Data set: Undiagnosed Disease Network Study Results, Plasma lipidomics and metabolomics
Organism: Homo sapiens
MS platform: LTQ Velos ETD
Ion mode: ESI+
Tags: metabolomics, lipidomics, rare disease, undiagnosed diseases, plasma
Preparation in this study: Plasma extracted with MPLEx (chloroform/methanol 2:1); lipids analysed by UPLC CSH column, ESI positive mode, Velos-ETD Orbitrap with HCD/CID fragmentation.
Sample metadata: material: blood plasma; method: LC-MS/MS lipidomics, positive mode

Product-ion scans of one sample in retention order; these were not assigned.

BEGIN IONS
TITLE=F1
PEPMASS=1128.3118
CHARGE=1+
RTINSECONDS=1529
147.0656 15
149.0448 64
207.0323 17
221.0843 94
225.0428 67
239.0948 31
266.9989 21
281.0507 80
285.0092 42
299.0614 62
326.9657 10
341.0176 73
344.9762 17
355.0697 100
359.0280 69
400.9844 24
415.0362 28
429.0883 21
END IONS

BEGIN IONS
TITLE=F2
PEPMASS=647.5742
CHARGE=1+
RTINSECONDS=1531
278.3299 65
279.2910 52
319.3661 8
341.3578 9
359.3386 24
367.3640 12
369.4054 12
371.3380 12
385.3227 12
413.3526 8
439.3988 19
453.3902 10
477.5518 7
535.4377 9
616.6951 8
617.6915 13
628.7130 46
629.6707 100
END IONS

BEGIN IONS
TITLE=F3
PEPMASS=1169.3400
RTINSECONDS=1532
462.2232 25
505.2099 32
805.6855 20
898.9601 31
954.0933 25
955.0212 22
1037.0358 20
1109.1567 100
1110.0637 47
1111.1619 35
1112.1390 36
1124.9604 30
1127.3531 19
1132.0929 25
1133.6426 59
1151.0067 89
1151.9730 82
1155.1833 28
END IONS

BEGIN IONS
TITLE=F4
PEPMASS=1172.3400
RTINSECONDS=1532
253.1979 38
331.2693 37
740.4371 100
758.7800 33
775.7567 35
857.5428 31
858.7328 33
920.8552 55
928.7954 40
952.0774 66
1071.7308 46
1097.9142 36
1112.9116 81
1116.0989 52
1136.8286 64
1145.2411 70
1154.1357 81
1154.9650 44
END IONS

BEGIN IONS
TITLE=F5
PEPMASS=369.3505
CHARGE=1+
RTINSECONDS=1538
135.0959 52
147.1269 46
149.0939 39
161.1118 75
175.1305 41
189.1744 58
203.1649 52
205.1820 26
215.1660 37
219.1864 38
229.1410 39
233.2162 67
243.2143 100
257.2192 59
259.2357 62
273.2712 41
287.2404 60
313.2556 26
END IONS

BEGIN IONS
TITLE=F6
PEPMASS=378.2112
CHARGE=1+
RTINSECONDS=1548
97.0641 100
99.0437 100
101.0598 62
109.1006 50
113.0593 63
115.0751 72
131.0716 40
142.0986 82
152.0738 41
155.9970 38
192.0448 37
245.7819 31
296.2509 38
311.0158 37
355.0416 36
END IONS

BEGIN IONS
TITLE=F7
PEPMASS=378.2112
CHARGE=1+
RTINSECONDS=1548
84.9616 6
99.0325 15
111.1169 8
113.0789 12
123.1363 14
137.0728 6
141.1485 12
157.1061 7
248.1481 10
290.2789 7
318.1575 28
319.3264 19
320.2047 9
336.3155 8
342.2395 7
343.2802 22
360.2935 100
361.2236 51
END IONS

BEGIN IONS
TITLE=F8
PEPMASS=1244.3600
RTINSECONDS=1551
742.9363 16
751.4308 19
896.7791 16
1009.9055 21
1012.1317 17
1033.9067 19
1052.0686 21
1056.0256 19
1146.0773 17
1159.5238 26
1170.0417 16
1181.1212 17
1184.2378 41
1184.9116 26
1186.7153 29
1200.0719 24
1226.0454 100
1226.9698 78
END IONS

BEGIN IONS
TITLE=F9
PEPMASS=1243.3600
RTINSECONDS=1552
500.2089 15
579.1312 13
695.8721 17
773.7021 13
812.6412 14
845.7143 20
960.7521 25
973.0225 13
992.1861 19
1095.6133 15
1111.9478 13
1125.4537 13
1152.3173 15
1183.0790 22
1185.4304 24
1206.1721 20
1225.0862 100
1226.1345 98
END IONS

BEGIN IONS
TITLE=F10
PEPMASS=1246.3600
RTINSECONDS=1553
348.2544 38
669.0324 46
758.5381 49
769.6089 47
944.7800 43
955.9503 46
1036.1193 64
1072.1154 89
1111.9480 79
1133.1969 37
1171.9985 71
1186.3995 51
1199.9965 42
1200.7302 53
1208.1125 99
1209.7263 68
1227.9598 100
1228.9789 94
END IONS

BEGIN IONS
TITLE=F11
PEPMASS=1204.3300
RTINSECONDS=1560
281.0575 61
282.0082 11
282.9845 7
325.0219 8
340.9921 27
342.0094 15
343.0920 8
355.0791 88
356.1333 24
357.1231 22
429.1089 100
430.1040 47
431.1383 45
503.2023 53
504.1432 29
505.1908 36
1186.2040 40
1187.3267 35
END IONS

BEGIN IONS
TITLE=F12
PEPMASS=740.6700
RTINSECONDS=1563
439.4338 27
440.4108 61
441.3861 47
465.4441 11
466.4191 30
467.3996 30
469.4089 10
494.4460 25
495.4556 28
522.5005 15
523.4963 18
550.5086 17
551.5061 29
578.5486 12
579.5377 22
704.6869 11
722.7758 100
723.6555 25
END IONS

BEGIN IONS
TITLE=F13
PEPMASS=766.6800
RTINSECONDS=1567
465.3913 15
466.4447 36
467.4813 73
468.4490 100
469.4401 84
491.4600 14
492.4574 45
493.4334 45
520.4807 24
521.5393 26
548.5206 23
549.5060 31
575.5727 8
576.5757 37
577.5355 50
605.7009 10
748.7488 9
749.6816 40
END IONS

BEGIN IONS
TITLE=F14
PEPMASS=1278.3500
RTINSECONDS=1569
267.0356 10
281.1209 43
282.0831 21
282.9740 12
325.0477 14
341.0943 34
341.9717 13
355.0306 100
356.0463 58
357.0524 35
415.0494 10
429.0681 96
430.1515 56
431.0660 39
503.0812 44
504.0676 35
505.1461 38
1261.1466 36
END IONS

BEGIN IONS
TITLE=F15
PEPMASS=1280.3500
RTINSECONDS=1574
281.0663 56
282.0713 22
283.0139 31
340.9738 42
343.0861 27
355.0209 100
356.0740 82
357.0821 71
358.0640 21
429.0381 76
430.1614 64
431.1253 88
432.0348 27
503.1009 28
504.0546 39
505.1172 60
506.1578 29
1263.1014 40
END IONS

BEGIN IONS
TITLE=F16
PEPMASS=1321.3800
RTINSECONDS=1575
885.7778 24
941.8187 24
1036.9614 30
1038.8749 20
1163.2360 25
1188.9951 23
1234.1156 24
1236.2039 60
1258.0248 38
1259.1210 29
1261.0500 63
1262.2051 52
1268.9774 21
1275.2552 37
1278.9248 28
1285.1844 47
1303.4418 93
1304.2947 100
END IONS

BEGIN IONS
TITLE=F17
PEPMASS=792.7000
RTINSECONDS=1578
492.4586 16
493.4623 20
494.4888 22
495.4815 33
496.4753 38
497.4872 29
518.4709 25
519.4588 25
546.4814 22
547.4780 21
574.6326 18
575.5362 27
576.5258 16
577.5280 17
603.5597 15
757.7385 30
774.7484 38
775.7231 100
END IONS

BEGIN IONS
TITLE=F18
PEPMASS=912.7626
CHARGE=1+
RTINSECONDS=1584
277.1920 2
599.5835 2
601.5637 100
603.5607 3
613.4882 5
615.5560 3
877.7603 6
895.7159 80
END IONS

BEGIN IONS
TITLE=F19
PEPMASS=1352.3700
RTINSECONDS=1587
281.0471 22
282.0433 11
324.9450 17
327.0264 8
340.9808 42
342.0814 15
343.0797 8
355.0844 99
356.0675 32
357.1827 34
429.0817 100
430.0779 52
431.0927 40
503.1149 37
504.1934 23
505.1726 25
1319.0748 9
1335.2362 19
END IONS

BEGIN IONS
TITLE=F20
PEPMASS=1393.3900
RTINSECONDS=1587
397.0499 28
480.2148 26
674.6836 34
1140.3539 24
1253.4188 29
1271.7332 72
1280.1503 40
1307.7509 49
1319.3735 32
1330.2048 28
1334.8010 49
1336.3596 34
1353.7815 25
1356.9893 67
1357.9150 53
1358.7775 26
1374.9717 74
1376.0530 100
END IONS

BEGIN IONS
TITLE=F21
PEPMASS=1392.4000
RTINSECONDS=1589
763.6174 41
861.8845 36
968.3851 37
1007.9606 59
1046.1158 38
1136.2819 42
1218.4534 44
1234.3761 36
1257.0663 76
1274.0215 53
1291.3815 40
1307.9093 40
1327.3344 69
1332.5621 55
1351.1494 38
1357.0159 100
1374.1265 83
1375.2451 96
END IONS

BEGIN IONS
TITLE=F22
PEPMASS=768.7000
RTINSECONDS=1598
467.5327 38
468.5251 100
469.4973 82
493.5364 18
494.5427 59
495.5148 61
496.5282 14
497.5418 11
521.5962 11
522.5624 35
523.5618 46
525.5396 11
550.5778 30
551.5834 46
578.6108 31
579.6302 56
750.8846 47
751.8375 31
END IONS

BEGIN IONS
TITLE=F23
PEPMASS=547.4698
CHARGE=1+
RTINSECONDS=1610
121.0638 12
123.1068 8
135.1793 12
149.1192 11
163.1582 13
175.1520 10
211.2037 36
237.1972 11
245.2437 25
263.2289 60
265.2585 7
285.2460 33
301.2362 7
311.2807 11
319.2722 100
339.3991 10
473.5361 20
529.4778 8
END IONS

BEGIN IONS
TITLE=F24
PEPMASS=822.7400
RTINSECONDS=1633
521.5237 34
522.5217 97
523.4918 100
524.5001 18
525.5464 17
547.4858 10
548.5182 32
549.4959 45
550.5130 26
551.5276 29
575.5579 7
576.5391 27
577.5315 39
578.5377 13
579.5482 17
604.5783 24
605.5706 37
805.7648 49
END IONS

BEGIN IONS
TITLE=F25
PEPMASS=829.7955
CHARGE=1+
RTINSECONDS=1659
95.0853 6
96.0915 2
106.8710 2
135.1156 4
148.8664 2
225.2204 10
227.7418 2
265.3172 2
272.2952 8
438.7716 3
505.1852 3
523.4702 44
570.5460 100
604.8117 2
640.4646 2
665.9590 4
END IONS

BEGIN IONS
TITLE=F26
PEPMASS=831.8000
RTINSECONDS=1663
501.4576 2
523.5209 10
524.5340 38
525.5010 36
549.5038 17
570.6401 25
571.6228 85
572.6075 100
575.5261 21
577.5299 7
603.5673 22
813.8216 8
814.8378 14
END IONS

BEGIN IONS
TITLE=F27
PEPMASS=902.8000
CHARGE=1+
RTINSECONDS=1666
601.6768 35
602.6754 100
603.6102 78
604.5814 39
605.5662 26
866.8740 4
867.8855 8
884.9492 34
885.8953 72
END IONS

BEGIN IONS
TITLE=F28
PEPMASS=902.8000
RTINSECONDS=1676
577.6297 6
578.5591 8
579.5493 7
599.5362 3
600.5845 12
601.5653 19
602.5771 35
603.5873 38
604.5802 23
605.5831 23
606.6100 3
607.6434 3
627.7302 3
628.6089 10
629.6263 11
867.8687 11
884.8542 19
885.8599 100
END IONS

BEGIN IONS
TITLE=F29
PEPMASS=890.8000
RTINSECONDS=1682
575.5627 4
576.5223 7
577.5107 6
589.5415 24
590.5551 65
591.5649 84
592.5569 52
593.5419 48
601.6161 20
602.5831 65
603.5436 75
604.5657 21
605.5604 15
616.5682 10
617.5721 12
855.8038 11
872.8044 16
873.8115 100
END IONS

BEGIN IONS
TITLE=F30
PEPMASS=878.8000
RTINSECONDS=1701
575.5995 5
576.5972 13
577.6130 39
578.5912 96
579.5786 100
580.5753 17
581.5784 17
603.6406 17
604.6338 58
605.5930 71
860.9686 4
861.8741 29
END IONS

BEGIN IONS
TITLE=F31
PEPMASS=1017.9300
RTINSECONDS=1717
243.1955 2
287.2913 2
369.3791 100
493.5065 9
565.5723 7
647.6953 27
649.6712 58
661.6609 3
729.8138 4
737.8097 4
END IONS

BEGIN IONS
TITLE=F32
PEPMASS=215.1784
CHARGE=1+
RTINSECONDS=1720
105.0570 27
107.0841 24
109.1031 9
117.1330 2
119.0988 46
121.1194 40
123.1471 5
131.1203 13
133.0557 92
145.0378 58
147.1294 16
159.0989 100
173.1190 52
187.1684 80
197.1509 4
END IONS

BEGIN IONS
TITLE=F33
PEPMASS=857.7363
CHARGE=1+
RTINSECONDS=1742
151.0751 13
165.0907 100
175.0751 28
177.0907 14
179.1064 44
189.0908 8
191.1063 6
203.1062 4
205.1219 8
217.1217 4
219.1375 7
441.3721 56
443.3874 17
551.5029 6
573.4844 5
579.5336 9
591.4394 11
601.5154 9
END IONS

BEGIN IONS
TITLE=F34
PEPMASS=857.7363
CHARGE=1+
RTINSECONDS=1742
179.1350 3
189.1111 2
245.1431 2
415.4207 3
417.4073 3
429.3593 4
441.3956 100
442.0671 3
443.4206 18
573.5411 8
577.4860 2
579.5698 3
591.4884 80
593.5078 11
601.5971 12
END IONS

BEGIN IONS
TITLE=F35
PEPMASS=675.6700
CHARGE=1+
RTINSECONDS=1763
305.2750 78
306.2604 100
307.2616 36
370.3858 4
371.3907 4
657.7309 3
END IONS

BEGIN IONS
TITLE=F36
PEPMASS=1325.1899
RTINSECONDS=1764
547.4074 22
549.2724 22
673.6606 60
674.6540 100
893.6575 27
894.5230 27
961.6088 21
1137.1936 28
1165.5275 25
1193.2833 23
1203.6404 18
1266.9574 17
1267.7793 24
1277.9504 31
1280.8477 19
1291.0989 18
1295.3341 38
1307.2959 35
END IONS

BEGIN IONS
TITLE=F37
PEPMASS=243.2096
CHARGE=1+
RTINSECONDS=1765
81.0784 9
95.0785 18
107.0889 13
119.1462 5
121.1007 27
123.0981 5
133.0991 31
135.0981 62
145.1781 4
147.1221 84
149.1408 30
159.1180 14
161.1290 100
173.1179 26
175.2224 5
187.1281 52
201.1488 28
215.1249 34
END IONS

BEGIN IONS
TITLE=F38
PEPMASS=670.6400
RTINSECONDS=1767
283.2587 18
284.3551 10
303.2730 48
311.3041 11
312.3231 17
369.3792 20
370.3900 39
371.4319 25
397.4209 10
539.2831 11
541.3924 14
583.4711 10
610.5261 27
611.4418 18
612.5761 13
635.3778 17
652.6263 100
653.4275 62
END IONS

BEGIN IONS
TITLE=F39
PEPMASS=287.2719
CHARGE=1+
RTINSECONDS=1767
95.0913 11
121.1192 14
135.0905 35
147.1007 19
149.1575 16
151.1552 8
161.1306 30
163.1351 9
165.1781 9
175.1634 62
177.1705 16
189.1642 29
191.1740 22
203.1754 39
205.1698 22
217.1517 28
231.2026 42
287.2691 100
END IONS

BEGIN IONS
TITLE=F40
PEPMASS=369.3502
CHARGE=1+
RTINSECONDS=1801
135.1026 53
147.0793 48
161.1124 71
175.1617 44
189.1445 53
203.1501 52
205.2428 28
215.1413 42
219.2523 29
229.1838 38
233.1862 71
243.2002 100
257.3080 58
259.2049 60
273.2356 43
287.2153 64
327.1409 27
351.1873 51
END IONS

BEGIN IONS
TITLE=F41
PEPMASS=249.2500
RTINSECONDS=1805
118.1154 26
132.1287 100
231.1752 11
END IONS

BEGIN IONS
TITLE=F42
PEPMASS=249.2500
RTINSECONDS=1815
118.1577 30
132.1682 100
231.1848 11
END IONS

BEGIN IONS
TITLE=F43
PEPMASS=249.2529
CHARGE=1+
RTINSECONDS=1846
118.1065 31
132.1205 100
231.1194 12
END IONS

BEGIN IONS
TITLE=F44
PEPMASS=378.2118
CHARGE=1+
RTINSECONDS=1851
99.0687 10
113.1004 7
115.1448 11
123.0702 9
141.0838 11
157.0367 9
248.1519 9
289.3459 7
290.2705 8
318.1711 38
319.1676 23
320.1132 10
334.0968 12
342.3810 10
343.3167 8
359.3242 10
360.2800 100
361.1899 43
END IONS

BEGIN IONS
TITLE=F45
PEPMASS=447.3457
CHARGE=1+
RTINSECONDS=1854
85.1013 23
99.0687 21
100.0739 6
141.1162 88
142.1093 44
148.9759 8
169.0174 4
289.1540 55
290.1306 100
307.1286 14
308.2395 30
318.1554 6
388.1775 10
412.3201 6
413.2255 7
430.3316 19
431.2413 21
447.3433 84
END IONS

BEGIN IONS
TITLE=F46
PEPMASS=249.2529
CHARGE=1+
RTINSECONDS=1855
118.1467 28
132.1322 100
231.1450 10
END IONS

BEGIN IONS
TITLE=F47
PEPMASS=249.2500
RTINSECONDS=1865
118.1045 29
132.0897 100
189.1637 3
231.2169 11
END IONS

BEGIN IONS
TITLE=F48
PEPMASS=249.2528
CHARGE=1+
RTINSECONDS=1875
118.1048 29
132.1122 100
189.1121 2
203.1151 2
231.1260 10
END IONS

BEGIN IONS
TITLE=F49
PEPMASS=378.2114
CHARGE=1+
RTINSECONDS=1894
97.0705 13
101.1014 11
113.1131 12
115.1280 21
157.1385 11
195.1618 12
196.1463 7
240.1537 8
248.0520 9
293.1283 12
318.2550 54
319.2358 37
320.1701 18
334.2730 16
342.2636 12
343.2256 22
360.2841 100
361.2260 62
END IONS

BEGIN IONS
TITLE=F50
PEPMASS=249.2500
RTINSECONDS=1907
118.1378 30
132.1279 100
189.0488 3
207.0897 2
231.1182 11
END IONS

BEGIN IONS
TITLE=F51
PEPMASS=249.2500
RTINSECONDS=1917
118.0935 30
132.1106 100
231.1618 11
END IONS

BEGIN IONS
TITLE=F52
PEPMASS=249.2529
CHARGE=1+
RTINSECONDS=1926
118.1221 31
132.1347 100
189.1091 3
231.1270 11
END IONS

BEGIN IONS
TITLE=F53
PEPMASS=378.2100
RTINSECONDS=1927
97.1291 17
101.0591 14
113.0831 13
114.9952 11
141.0689 11
157.1052 18
248.1657 12
290.3401 16
293.1400 13
318.2092 44
319.2099 28
320.1130 16
332.3978 14
333.9028 18
342.1990 20
343.2434 18
360.2137 100
361.1785 64
END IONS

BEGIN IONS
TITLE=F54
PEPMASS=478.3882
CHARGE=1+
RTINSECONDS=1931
347.2364 4
391.2353 8
393.2798 6
417.3676 6
418.2878 17
419.2280 20
420.4164 8
421.2494 9
432.4454 4
433.3977 6
435.2664 5
437.2134 7
442.4292 8
443.3512 11
459.4547 7
460.3528 41
461.2886 41
478.3816 100
END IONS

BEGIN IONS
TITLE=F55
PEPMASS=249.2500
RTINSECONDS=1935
118.1273 28
132.1549 100
189.0979 3
231.1649 13
END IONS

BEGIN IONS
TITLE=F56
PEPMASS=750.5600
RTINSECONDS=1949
106.1150 46
117.9510 42
119.1577 39
123.0797 42
188.9039 41
189.0178 41
232.8115 39
246.2197 40
258.1902 43
262.7389 44
283.2622 100
308.8172 43
350.4351 41
389.1307 35
437.0781 42
528.0460 39
673.0355 52
732.7647 99
END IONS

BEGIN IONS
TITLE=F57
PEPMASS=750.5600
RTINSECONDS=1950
620.3362 37
626.6870 19
634.6858 26
660.6829 16
664.6699 18
665.3973 30
666.1865 17
676.0472 15
687.5323 23
690.6051 92
692.2957 24
693.1144 14
706.4532 25
714.4245 26
715.5046 27
732.3572 80
733.0145 100
733.7156 40
END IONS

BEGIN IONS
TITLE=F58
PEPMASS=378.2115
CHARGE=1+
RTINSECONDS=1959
97.0641 52
99.0436 95
113.0591 75
118.0316 45
123.0793 100
131.9163 47
133.0854 52
197.0311 41
317.1454 79
317.7049 44
318.2134 58
323.0167 39
355.0717 43
360.1161 50
360.1841 64
360.2516 64
360.3028 47
374.8597 38
END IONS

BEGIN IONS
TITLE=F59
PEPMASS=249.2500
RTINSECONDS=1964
118.1038 31
132.0938 100
231.1258 10
END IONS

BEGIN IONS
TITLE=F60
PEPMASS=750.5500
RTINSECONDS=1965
283.3487 14
576.4854 11
620.3969 19
636.4379 11
665.2355 39
676.4912 13
689.5748 27
690.4312 35
691.3215 18
692.4706 35
693.5682 10
704.5991 14
706.2949 28
714.4819 15
715.6121 14
732.0051 40
732.7230 100
733.5466 27
END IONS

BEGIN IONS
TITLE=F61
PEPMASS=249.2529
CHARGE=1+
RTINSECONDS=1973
118.1212 28
132.1040 100
189.1438 2
203.2256 2
207.1678 2
231.1203 11
END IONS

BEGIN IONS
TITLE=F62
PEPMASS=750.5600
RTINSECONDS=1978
96.0117 33
109.9309 34
126.8387 29
139.9024 41
145.0127 38
207.1444 35
239.8032 41
283.2614 79
299.8047 36
301.7755 34
319.9810 33
423.6639 34
476.2506 36
522.5526 31
527.5950 45
731.2055 38
732.7584 100
END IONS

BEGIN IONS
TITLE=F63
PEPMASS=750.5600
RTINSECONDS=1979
561.4033 10
592.1899 8
620.4650 15
662.4581 11
663.4003 8
664.7863 12
665.4441 22
689.9050 26
690.6835 27
691.6215 9
692.4169 20
693.2134 9
704.0897 9
714.3374 11
715.4597 14
720.5070 8
732.5166 100
733.4778 30
END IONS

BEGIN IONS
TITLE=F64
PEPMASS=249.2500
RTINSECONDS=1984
118.1267 29
132.0928 100
189.0523 3
191.0453 2
203.2399 2
207.1078 2
231.1773 11
END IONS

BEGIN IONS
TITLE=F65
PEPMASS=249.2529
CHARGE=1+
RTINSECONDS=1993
118.1106 29
132.1574 100
189.1143 2
191.1496 2
231.1262 10
249.2532 8
END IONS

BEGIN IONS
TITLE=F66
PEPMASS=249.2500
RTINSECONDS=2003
118.0957 29
132.1175 100
189.1736 2
231.1471 10
END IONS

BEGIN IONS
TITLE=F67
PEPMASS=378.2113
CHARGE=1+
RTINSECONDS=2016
99.1025 12
115.1128 14
123.1593 14
157.1475 12
195.1856 8
196.1909 9
248.1900 18
290.3276 11
293.1974 13
318.1766 48
319.1893 41
320.2293 20
335.1928 8
336.1730 10
342.2071 14
343.2379 14
360.2684 100
361.2074 55
END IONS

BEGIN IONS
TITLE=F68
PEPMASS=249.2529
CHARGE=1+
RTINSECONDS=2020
118.1058 30
132.1008 100
189.1060 3
203.1494 3
221.2520 3
231.1272 11
END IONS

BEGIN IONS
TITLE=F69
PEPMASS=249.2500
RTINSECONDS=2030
118.1020 27
132.1229 100
189.2139 2
231.1383 12
END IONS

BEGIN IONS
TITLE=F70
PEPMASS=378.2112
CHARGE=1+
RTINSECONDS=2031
95.1216 7
101.0929 7
113.1262 8
115.1281 11
141.0623 8
157.1157 8
231.1215 8
248.2502 10
293.1659 9
318.1812 29
319.1756 17
320.3201 14
332.2192 6
334.1272 9
342.2834 9
343.2460 13
360.1641 100
361.1705 46
END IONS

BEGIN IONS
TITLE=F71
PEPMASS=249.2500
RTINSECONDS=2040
132.1396 100
189.1199 2
231.1594 11
249.2521 6
END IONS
